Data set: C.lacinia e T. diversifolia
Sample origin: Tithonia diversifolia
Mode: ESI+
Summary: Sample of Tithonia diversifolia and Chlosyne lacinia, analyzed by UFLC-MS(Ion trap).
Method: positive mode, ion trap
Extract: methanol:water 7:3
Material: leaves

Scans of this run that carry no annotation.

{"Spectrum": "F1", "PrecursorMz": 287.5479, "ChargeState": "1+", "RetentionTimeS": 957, "masses": [269.2888, 231.2522, 213.2388, 227.2449, 215.2308, 257.3206, 199.1949, 175.1638, 185.2054, 163.1921, 229.2196, 244.2540], "heights": [100, 25, 23, 18, 10, 9, 7, 7, 7, 6, 5, 5]}

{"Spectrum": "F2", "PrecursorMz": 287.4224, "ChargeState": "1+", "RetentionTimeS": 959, "masses": [269.2845, 213.2268, 231.2456, 227.2758, 171.1905, 199.2456, 257.3188, 159.2069, 175.2051, 205.2570, 189.1939, 229.2613, 147.1930, 217.2370], "heights": [100, 27, 21, 14, 12, 12, 11, 11, 10, 10, 7, 7, 7, 6]}

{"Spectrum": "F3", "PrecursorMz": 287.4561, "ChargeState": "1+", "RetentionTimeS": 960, "masses": [269.3173, 213.2412, 189.2177, 205.2081, 231.2648, 185.1983, 157.0699, 227.2466, 191.2398, 171.1992, 229.2749, 201.1655, 175.2061, 133.1740], "heights": [100, 33, 22, 17, 16, 15, 9, 9, 8, 8, 7, 7, 6, 5]}

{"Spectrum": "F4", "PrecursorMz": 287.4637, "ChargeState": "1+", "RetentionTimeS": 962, "masses": [269.2838, 231.2296, 227.2005, 229.2088, 189.2330, 161.1784, 199.2555, 245.3105, 257.2919, 185.1882, 135.1073, 187.1923, 177.1822, 216.1170], "heights": [100, 39, 23, 19, 16, 15, 15, 13, 13, 13, 9, 9, 9, 7]}

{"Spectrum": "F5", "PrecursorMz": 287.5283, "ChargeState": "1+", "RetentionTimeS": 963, "masses": [269.3130, 231.2462, 213.2278, 199.2119, 173.1957, 227.2220, 257.2779, 203.0939, 259.2730, 147.1822, 177.1555, 123.1326, 217.1586, 205.2437], "heights": [100, 28, 26, 19, 16, 14, 10, 10, 8, 8, 7, 6, 6, 6]}

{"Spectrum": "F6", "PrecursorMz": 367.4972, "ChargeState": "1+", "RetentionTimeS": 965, "masses": [247.2246, 229.1986, 265.2155, 201.2113, 211.1766, 159.1754, 219.2097, 183.2012, 153.1067, 155.1203, 203.1375, 185.1611, 205.2422, 230.2364], "heights": [100, 91, 83, 54, 26, 23, 22, 17, 16, 14, 14, 13, 12, 12]}

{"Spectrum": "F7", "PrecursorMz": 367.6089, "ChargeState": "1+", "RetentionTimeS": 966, "masses": [265.2027, 247.2675, 229.1989, 201.1890, 211.1789, 219.1846, 283.1814, 173.1640, 187.1732, 159.2092, 167.1537, 147.1653, 177.1776, 185.1800], "heights": [100, 99, 98, 45, 32, 25, 23, 17, 13, 10, 9, 8, 7, 6]}

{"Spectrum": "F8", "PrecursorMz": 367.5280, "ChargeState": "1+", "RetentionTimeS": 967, "masses": [229.2038, 265.2045, 247.2103, 201.1513, 183.2228, 219.2189, 211.1843, 173.2041, 187.1734, 189.1908, 283.2390, 171.1687, 266.2193, 185.1747], "heights": [100, 99, 85, 46, 32, 29, 21, 16, 15, 10, 9, 8, 8, 6]}

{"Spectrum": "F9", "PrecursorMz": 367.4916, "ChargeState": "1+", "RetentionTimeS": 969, "masses": [265.2162, 229.2030, 247.2237, 201.2047, 219.2078, 183.1991, 211.1693, 155.1883, 203.1613, 159.1470, 185.1843, 145.1544, 143.1130, 151.1912], "heights": [100, 92, 58, 51, 23, 23, 12, 9, 6, 6, 6, 5, 5, 4]}

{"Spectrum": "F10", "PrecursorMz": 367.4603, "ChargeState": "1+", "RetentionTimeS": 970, "masses": [229.2023, 265.2192, 247.1795, 201.2277, 183.1765, 211.1890, 155.1392, 159.1468, 187.1452, 219.2178, 147.1701, 161.1354, 169.1811, 143.1832], "heights": [100, 71, 62, 35, 16, 14, 11, 7, 7, 6, 6, 5, 5, 4]}

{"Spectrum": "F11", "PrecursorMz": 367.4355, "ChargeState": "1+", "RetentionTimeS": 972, "masses": [229.1948, 265.1932, 247.1975, 201.1742, 183.1155, 283.2196, 219.2247, 173.1489, 147.1910, 153.2007, 349.3160, 185.1477, 211.1917, 189.1795], "heights": [100, 80, 48, 25, 16, 16, 12, 10, 7, 6, 6, 5, 4, 4]}

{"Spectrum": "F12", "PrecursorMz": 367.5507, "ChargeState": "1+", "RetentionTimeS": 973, "masses": [229.2070, 265.2096, 247.2195, 201.2396, 211.1645, 219.2221, 173.2120, 183.1993, 187.1649, 283.1845, 159.1859, 145.1288, 221.2211, 203.2312], "heights": [100, 75, 49, 39, 24, 18, 16, 13, 8, 8, 8, 7, 6, 6]}
